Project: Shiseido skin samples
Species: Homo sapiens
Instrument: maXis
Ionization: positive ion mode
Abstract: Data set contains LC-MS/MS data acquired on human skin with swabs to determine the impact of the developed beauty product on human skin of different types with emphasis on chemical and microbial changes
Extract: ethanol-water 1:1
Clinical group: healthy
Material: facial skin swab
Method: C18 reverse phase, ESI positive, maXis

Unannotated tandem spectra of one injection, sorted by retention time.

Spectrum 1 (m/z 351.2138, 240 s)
83.0765:195 109.1007:135 142.1785:25 167.0466:71 167.0766:144 207.1306:96 209.0701:46 215.0508:31 253.9103:113 255.9130:81 259.1921:20 262.8950:65 264.8874:99 295.8832:130 299.8532:93 313.0493:86 330.9120:84 343.2077:91 349.1168:72 349.1934:135 351.2166:999

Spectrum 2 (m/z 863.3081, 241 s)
162.0676:354 167.0430:315 174.1614:330 179.0755:308 183.0699:390 205.0490:297 241.9997:405 271.0962:347 277.0144:383 324.1075:326 331.1136:376 357.0870:326 374.1469:372 407.1072:308 409.1245:330 413.0257:344 480.7953:340 481.1270:297 485.5916:405 580.1764:351 661.7267:444 679.2466:354 773.2587:337 793.6038:340 800.2440:354 818.4664:304 861.2902:999 863.3046:791

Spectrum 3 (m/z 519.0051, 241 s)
95.0458:239 133.0873:267 139.0473:239 153.0669:466 162.0675:316 193.0518:285 217.2475:257 263.0798:288 265.0855:279 291.1760:294 311.1669:227 321.9254:432 325.1469:242 357.0562:248 361.1577:288 368.2613:276 379.1117:233 412.1103:395 432.4846:313 449.2383:242 472.8141:248 475.1406:239 498.2453:276 498.4954:420 498.5887:248 498.9862:389 507.4972:999 517.3036:349

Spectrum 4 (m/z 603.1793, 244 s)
87.0449:378 89.0595:692 134.0859:440 167.0759:507 193.0653:358 266.0479:295 281.0369:334 290.0822:401 296.9737:350 297.0645:346 309.1906:311 357.0368:299 362.4305:397 372.0908:378 374.8471:287 383.8675:413 409.0972:354 419.9881:319 493.2703:543 498.1556:350 507.6674:315 548.5109:378 550.7929:295 575.1770:326 575.7619:330 600.3429:358 601.2105:362 603.1798:999

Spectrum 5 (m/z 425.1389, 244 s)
160.9941:543 162.0701:999 163.0710:425 167.0280:518 191.0064:475 207.0631:656 221.1396:518 229.0436:362 243.1044:487 249.0420:400 268.0228:518 269.0735:425 276.1163:450 285.1951:606 302.8667:518 328.8619:524 332.1467:599 339.8948:412 350.1980:456 367.0124:606 376.0675:462 385.1059:381 386.1216:506 389.1041:468 392.1211:406 394.1223:549 412.8412:418 423.1365:524

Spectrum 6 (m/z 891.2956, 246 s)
107.0514:186 204.0785:221 205.0454:304 215.0941:159 222.0828:168 234.0815:165 253.0083:166 264.0442:165 300.8648:190 309.1286:192 406.1364:207 411.0482:213 460.1019:184 461.1441:186 493.8029:165 543.1359:155 545.1791:184 547.3440:176 591.7037:197 605.8144:186 609.1481:163 686.1982:226 704.9982:174 737.1981:174 737.2383:165 775.2740:213 889.2961:273 891.3021:999

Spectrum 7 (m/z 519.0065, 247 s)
134.0857:292 137.0637:312 174.0676:325 205.0851:210 233.1348:237 245.9435:388 261.1129:292 294.0908:223 309.2108:391 321.0938:230 321.9283:243 327.1947:339 336.2581:335 339.9409:384 341.9301:256 347.1416:306 438.9941:243 442.3139:283 459.2722:457 480.5079:424 498.1498:227 498.2334:270 498.4955:539 498.6699:256 507.4975:999 508.0057:417 508.5092:309 516.5085:355

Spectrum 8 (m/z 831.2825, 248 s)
152.0692:93 167.0697:116 183.0774:134 221.0815:93 266.1500:118 268.1035:106 269.1198:111 287.1087:100 322.1110:104 325.1165:121 330.0817:90 369.1967:120 389.2091:153 409.1244:232 427.1588:97 439.1409:122 504.1293:99 511.1510:119 521.2479:101 566.4966:103 581.2296:93 585.1568:95 627.1802:95 635.2050:121 636.2183:133 637.2147:92 638.2404:101 831.2860:999

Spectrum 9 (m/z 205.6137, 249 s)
93.0699:58 125.0955:69 127.0067:61 138.0614:86 143.0574:101 144.0705:122 154.0966:95 155.0930:80 156.0975:97 161.0598:72 167.0878:85 172.1134:84 176.0970:109 180.1100:120 185.1022:479 187.0037:94 187.0349:65 187.0646:58 194.0550:118 194.1060:999 194.9999:59 202.0416:57 203.0812:113 203.1111:584

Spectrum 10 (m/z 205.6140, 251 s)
95.0863:88 99.0779:102 115.0049:116 126.0490:146 136.9889:123 148.0673:116 153.1004:231 159.0304:116 163.1031:238 167.0384:123 167.0926:187 185.0487:115 185.1014:213 187.0135:134 189.0056:77 189.0791:85 194.1045:759 196.1023:62 203.1118:999

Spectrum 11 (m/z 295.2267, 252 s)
93.0704:271 97.0963:66 107.0900:286 109.1067:203 117.0655:289 125.0977:471 135.1125:173 137.1294:155 161.1317:155 167.1071:191 169.1314:379 171.0824:233 173.1296:209 175.1150:257 189.1091:242 190.1285:292 193.1043:230 193.1296:382 202.1079:298 203.1401:66 221.9248:289 231.1767:185 235.1763:164 240.7408:104 240.9521:200 249.2241:555 277.2209:999 278.2239:370

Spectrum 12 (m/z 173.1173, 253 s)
109.1013:434 119.0835:221 137.0937:123 142.9830:202 151.0150:141 155.0909:128 156.9775:298 167.9588:51 173.1201:999

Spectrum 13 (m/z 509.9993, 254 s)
87.0449:251 177.0580:192 186.9852:195 191.0751:190 209.0866:153 215.0074:164 218.0767:162 289.9456:212 303.0839:177 359.2170:300 364.1374:168 388.1151:205 389.8477:249 391.7875:164 395.9814:269 416.9326:201 438.3058:280 443.2299:302 448.8668:212 456.1708:247 461.9180:214 468.8915:190 498.5013:999 499.9013:166 507.2079:164 507.4995:488 508.0000:404 508.2996:181

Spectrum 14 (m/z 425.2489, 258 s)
202.0996:78 245.8956:83 253.1399:111 281.0990:82 308.9074:269 332.4008:128 332.8515:142 349.8941:103 352.2235:60 380.9639:89 387.8659:116 391.2630:61 398.8714:133 414.1150:23 423.1781:75 423.2367:96 425.2475:999

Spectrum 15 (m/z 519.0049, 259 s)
103.0745:375 123.1462:210 135.0486:220 175.1434:258 177.1159:327 187.1154:260 201.0537:242 229.9281:242 249.0404:255 249.1793:255 319.1515:210 321.2378:231 364.1118:353 389.1036:274 413.1821:220 417.2366:218 421.2420:242 442.4909:388 461.2705:260 474.1633:213 498.4956:465 499.4926:327 507.4979:999 508.0001:497 510.1080:250 516.4927:247 517.2182:375 517.2558:311

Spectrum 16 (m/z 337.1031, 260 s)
129.0850:21 156.0744:79 165.0858:58 217.0821:79 233.8960:73 248.9379:74 269.1499:105 279.1945:56 299.8934:53 308.9128:87 317.8831:100 319.2260:168 330.6770:72 335.2194:183 337.1076:999

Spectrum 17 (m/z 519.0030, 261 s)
95.0102:160 103.0759:179 117.0915:204 133.0893:168 134.0711:183 177.0873:195 180.0836:241 225.1703:164 235.9015:258 246.1488:266 302.9900:183 361.0388:193 374.2310:158 386.8745:164 394.1494:282 426.9341:160 433.9505:208 498.4983:527 498.9754:166 499.5110:239 507.4926:525 516.1939:179 516.2988:314 516.5119:459 516.7468:206 517.2234:999 517.3058:276 519.0045:368

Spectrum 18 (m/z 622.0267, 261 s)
163.0748:146 206.9822:127 211.0962:117 228.9198:105 233.0877:91 234.1078:90 240.9905:118 248.9402:90 248.9747:119 250.9353:114 282.0124:95 288.9274:244 291.0116:135 354.9348:100 368.8874:139 388.8865:85 398.8541:114 455.1011:95 486.3453:127 508.7435:112 510.1237:131 519.1442:127 543.1466:94 572.1851:101 596.1700:132 602.9888:86 619.0223:101 622.0340:999

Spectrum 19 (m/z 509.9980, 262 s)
135.0793:182 177.1131:139 195.7673:137 204.9294:144 205.1113:123 253.1219:200 271.9398:184 280.1628:127 284.8900:137 321.9232:165 333.0703:146 361.1281:135 367.0842:118 384.1289:132 386.4752:229 408.1133:189 433.2106:122 444.1101:111 450.8686:120 451.4828:300 454.9265:141 463.2554:129 482.6516:120 498.4955:909 505.2357:116 506.8131:127 507.2870:209 507.5009:999

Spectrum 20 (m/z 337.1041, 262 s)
191.1664:173 245.0574:97 248.0815:132 258.8874:73 259.1300:89 263.1130:171 282.8517:199 288.0353:106 306.8776:154 324.9300:122 328.9711:219 330.4017:122 335.1862:284 335.2324:185 337.1087:999

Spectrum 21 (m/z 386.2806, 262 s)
97.0629:241 125.0919:181 177.1095:160 182.0878:128 190.9779:126 193.0877:151 204.1449:147 234.0685:215 264.8494:321 295.1006:133 306.9089:163 308.9031:170 309.1208:252 314.8524:128 323.2520:286 329.8867:289 332.8667:112 351.2600:165 352.8607:192 359.2461:163 360.3732:247 370.2737:176 370.8842:144 371.2351:48 371.2878:41 380.9885:50 386.2791:999

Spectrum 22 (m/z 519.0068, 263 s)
89.0598:172 95.0149:177 111.0814:137 156.0771:169 177.1129:179 210.9159:179 212.9137:176 277.1988:147 297.1053:145 309.0724:152 395.4802:164 404.4915:162 416.0673:157 434.8026:223 442.1938:169 451.0069:144 460.4892:166 474.0611:157 484.4722:167 498.4898:230 498.9873:149 502.8273:164 507.4970:999 508.5164:162 511.0363:174 517.0098:145 517.2152:245 517.2681:316

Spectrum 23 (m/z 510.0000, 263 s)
143.0811:195 151.1127:338 230.0982:320 233.0771:257 238.1480:294 250.1785:341 251.1644:408 265.1146:294 268.9984:301 295.9207:217 314.2040:422 319.0074:202 341.1495:356 365.1910:330 368.8612:356 370.9746:110 374.0887:217 420.3219:272 433.9550:272 447.8527:228 454.9528:242 467.8711:88 491.0528:287 498.4972:250 500.9952:209 507.4947:999 507.5383:294 507.9983:511

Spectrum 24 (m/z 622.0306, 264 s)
97.0634:94 103.0769:92 137.0638:111 148.0609:80 205.9505:101 209.0789:98 267.0903:76 279.1388:88 309.2177:79 337.6940:106 351.9581:140 360.8721:89 379.0409:73 381.0940:134 412.0662:98 415.9709:131 424.8014:131 458.0901:77 482.2187:94 490.7710:113 527.1485:95 566.1302:83 601.0673:91 606.1977:139 618.8577:86 619.3365:80 620.2327:74 622.0319:999

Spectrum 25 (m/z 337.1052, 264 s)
165.1261:69 275.1699:112 288.0257:68 317.2772:91 334.0735:129 335.1850:265 335.2183:235 337.1019:999

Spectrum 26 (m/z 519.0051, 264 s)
135.0825:331 158.0997:397 194.9547:415 215.0380:481 217.1162:397 232.0362:495 247.9207:360 278.0740:458 299.9208:336 301.2017:355 306.0578:406 309.1623:327 316.2115:341 320.7128:476 340.9235:383 354.8020:537 403.6960:546 432.4848:486 448.3156:527 456.4739:486 481.0758:458 482.7247:434 495.9013:434 498.4988:556 507.5050:999 517.2091:430 517.3081:388 517.3480:490

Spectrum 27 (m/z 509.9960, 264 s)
179.0704:164 182.1113:159 195.1029:193 221.0504:269 241.0706:149 242.0870:195 247.1477:203 261.0042:188 265.1463:198 267.0803:257 268.1315:215 279.1259:279 333.1751:225 361.0590:169 363.2382:188 404.4862:181 420.3654:269 441.1670:247 444.8476:239 449.9551:169 477.9678:195 498.5040:164 498.5374:247 499.5255:254 507.2227:176 507.4954:999 507.9949:491 508.4825:176

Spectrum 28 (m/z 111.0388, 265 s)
88.0243:429 89.0462:23 90.5260:589 99.0144:250 99.5310:999 107.5161:200

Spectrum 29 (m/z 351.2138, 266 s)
97.0618:309 203.1053:325 208.1016:127 220.0165:101 240.9049:49 247.1571:312 253.0927:111 259.0380:153 293.8975:153 294.1830:280 305.1418:329 307.1166:332 311.0792:312 315.2175:234 320.9342:254 331.2159:221 338.3878:325 349.1962:589 351.2172:999

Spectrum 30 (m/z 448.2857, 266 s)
89.0606:429 103.0935:616 156.0739:585 233.0099:999 240.1289:515 244.9078:757 248.9444:593 252.0659:757 260.8501:413 265.1054:773 273.0965:507 279.8822:702 283.9723:554 290.9606:390 292.9359:718 329.0500:585 333.2371:640 334.2375:702 360.1440:632 364.3627:851 389.1897:835 391.2547:679 407.0535:453 409.8302:413 411.1461:453 429.8544:874 443.1903:968 446.2583:460

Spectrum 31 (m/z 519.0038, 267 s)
151.0726:133 165.0899:159 170.9763:139 210.0978:122 216.0521:158 246.9195:137 261.1103:169 285.0795:169 291.1559:145 303.1855:153 314.8548:110 344.9321:109 385.9222:147 400.1114:180 414.2041:177 418.7627:232 421.7177:170 445.7648:210 461.3051:117 480.1532:123 498.4931:503 499.4890:204 499.6716:129 501.2052:122 507.4946:999 507.9951:185 511.5198:110 519.0078:117

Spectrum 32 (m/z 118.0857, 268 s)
99.5292:305 118.0860:999

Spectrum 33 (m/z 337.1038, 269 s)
101.0590:129 209.1285:142 211.0436:170 248.1123:188 253.8772:166 272.8864:76 275.8513:136 277.1373:151 290.1537:94 292.3155:46 292.8391:42 310.9178:158 320.9527:120 335.1405:179 335.2229:119 335.3231:99 337.1026:999

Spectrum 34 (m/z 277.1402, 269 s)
107.0824:159 164.0774:150 169.0998:129 173.0938:76 181.0426:138 191.1404:138 201.0520:344 211.0740:143 224.0773:36 230.9352:317 241.0399:159 249.0005:74 260.9148:212 275.1552:38 275.2574:69 277.1399:999

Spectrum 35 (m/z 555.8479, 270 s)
103.0747:999 133.0844:433 140.0973:625 144.1189:433 147.1006:908 149.0865:337 177.1088:684 226.2191:465 233.1119:566 249.1883:417 284.3482:695 291.1135:363 309.1154:363 314.8333:347 344.2365:491 373.2192:481 383.8647:417 405.7387:513 453.2193:369 475.2795:369 494.2394:411 497.2300:449 500.9388:705 507.1159:363 517.8134:454 540.3811:331 552.2672:619 553.3920:475

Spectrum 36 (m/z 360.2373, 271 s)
146.0434:177 146.1415:17 167.0740:71 189.0995:86 192.0148:36 192.0491:440 192.0830:49 192.1577:47 199.0001:46 219.0692:38 221.9208:21 237.1518:57 266.1831:31 305.9729:73 308.9280:46 315.2567:36 316.9363:33 321.0029:53 322.2710:36 337.8878:49 341.2344:51 344.1663:44 360.2369:999

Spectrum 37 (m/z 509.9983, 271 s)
208.1122:262 229.9228:271 276.0378:319 279.0053:292 299.0050:343 318.8211:301 344.1216:304 355.1292:286 359.8833:262 392.9818:235 394.9021:217 395.4757:310 415.8564:235 419.8810:370 444.0279:280 451.4907:241 457.2593:223 472.1995:223 480.8226:274 481.2588:223 498.5161:421 498.5999:262 499.0926:217 506.9897:301 507.3694:268 507.4944:999 507.6088:238 507.9950:298

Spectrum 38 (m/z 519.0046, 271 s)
177.0517:166 183.1111:269 212.9106:178 282.2057:204 288.0699:317 289.0898:283 293.1715:221 307.1850:175 321.9370:178 330.1738:178 330.3908:226 355.1193:298 363.4426:195 368.4410:286 386.2576:175 403.9594:166 413.1340:168 422.1735:240 452.2201:223 482.8885:279 498.4923:339 500.0160:173 503.3115:166 507.4955:999 509.0048:288 516.4960:190 517.2873:245 517.3167:387

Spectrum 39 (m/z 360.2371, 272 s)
118.0498:94 121.0629:74 146.0429:441 147.0458:32 175.1387:90 192.0491:125 208.9170:83 229.0738:47 237.0239:58 248.1000:80 261.1438:64 265.0770:95 265.1395:124 269.9190:84 271.9251:70 284.2286:55 316.0840:85 330.9660:83 339.2514:17 360.2372:999

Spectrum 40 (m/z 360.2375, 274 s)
146.0445:142 167.0702:156 192.0488:543 197.9042:218 202.1064:176 226.9457:105 229.9215:174 242.9142:309 271.9321:140 288.8980:162 299.1944:98 300.8943:167 303.3706:113 316.9013:225 327.9736:176 329.8859:256 339.9158:113 341.2397:394 341.9014:285 344.7715:53 345.6902:93 346.9012:243 350.2206:145 353.3733:87 360.2410:999

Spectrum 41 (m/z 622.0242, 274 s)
103.0753:203 117.0709:75 137.0586:94 177.1135:69 189.1240:81 243.9356:70 247.9333:79 270.0371:68 271.9692:69 279.2365:81 287.1046:79 292.0746:78 370.8723:83 382.1778:79 396.9917:71 416.9575:75 417.2527:87 420.3351:83 427.8458:74 428.8416:94 435.0845:70 460.8023:114 464.0622:100 546.7836:79 573.0281:70 585.0499:85 585.3058:83 622.0302:999

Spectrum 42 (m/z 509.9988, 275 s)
147.1018:454 161.1195:176 190.1074:364 265.0801:173 270.0747:244 273.0740:188 293.8600:391 309.0837:206 321.3975:176 328.3666:233 334.1404:331 337.9545:183 371.0798:198 384.8483:326 385.1002:181 395.4828:653 413.9472:259 415.0590:211 419.8679:181 426.3102:218 428.8450:236 428.9806:186 457.8015:284 497.8114:203 498.4998:999 500.9752:181 507.4958:748 507.7783:211

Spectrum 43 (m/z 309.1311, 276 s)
130.9984:42 137.0657:52 145.0486:53 162.0630:37 179.1140:52 200.0842:33 201.8873:28 203.9100:46 218.8690:30 227.0579:25 230.8748:28 268.9383:60 289.0953:44 293.2058:63 298.1650:24 299.1369:39 300.9499:27 309.1333:999

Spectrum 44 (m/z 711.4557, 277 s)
103.0769:293 151.0714:209 177.0571:272 233.0796:214 256.2257:191 279.1124:204 302.2408:251 362.8199:277 431.1069:199 442.8856:180 481.4954:254 481.9404:191 492.7653:180 525.7809:214 545.4153:196 552.7625:261 554.5869:233 590.3649:186 595.7620:186 605.8388:194 623.3736:191 633.0307:272 640.7466:191 649.3318:214 656.7824:298 694.1788:267 707.4778:188 711.4534:999

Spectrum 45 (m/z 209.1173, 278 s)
162.0078:500 177.0541:889 180.0270:445 189.1060:636 190.0053:534 193.0832:431 200.1306:999 207.1179:103

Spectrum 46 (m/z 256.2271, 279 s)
102.0544:777 123.0407:194 163.0681:156 195.1741:127 210.0670:129 221.1555:164 228.0744:188 237.1077:126 239.1477:30 245.1036:198 256.2260:999

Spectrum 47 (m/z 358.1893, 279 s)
139.1104:308 177.1158:472 212.1110:388 243.8705:572 250.1801:328 256.1916:398 257.1953:139 266.1826:850 269.9108:104 272.2524:194 284.8615:492 286.2014:318 288.9219:368 290.8956:408 292.2137:368 302.2337:328 312.1849:219 314.1964:253 317.0039:89 318.1966:467 319.9226:393 321.2262:169 323.2224:507 330.1987:681 333.2288:259 345.1158:398 348.2064:239 358.1847:999

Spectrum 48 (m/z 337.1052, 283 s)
135.1147:76 190.0182:30 234.9350:73 246.2637:53 265.0811:89 278.2187:64 279.2346:20 303.1490:56 306.0119:24 310.1706:99 323.3537:121 335.2126:229 335.2424:167 337.1020:999

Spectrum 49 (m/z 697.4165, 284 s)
103.0734:334 206.9231:188 211.1435:178 339.1490:139 347.2057:160 362.8195:142 365.2316:160 377.1191:166 379.3586:289 383.2475:196 402.3285:192 435.2670:144 450.4935:156 483.2670:170 490.0705:144 503.4698:166 556.9210:152 566.1373:241 576.7859:152 593.1481:222 633.3238:160 651.1186:142 681.3802:146 694.9348:524 695.0052:178 695.0455:164 695.4403:374 697.4131:999

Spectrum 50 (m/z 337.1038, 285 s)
135.1136:156 238.8952:89 269.1671:134 274.8840:114 309.1738:76 315.9051:109 317.2910:160 329.8815:157 335.2071:214 335.2415:92 335.2987:346 337.1028:999

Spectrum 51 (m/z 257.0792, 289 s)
90.0563:434 212.2369:999 243.9393:369 248.1777:291 250.9854:243
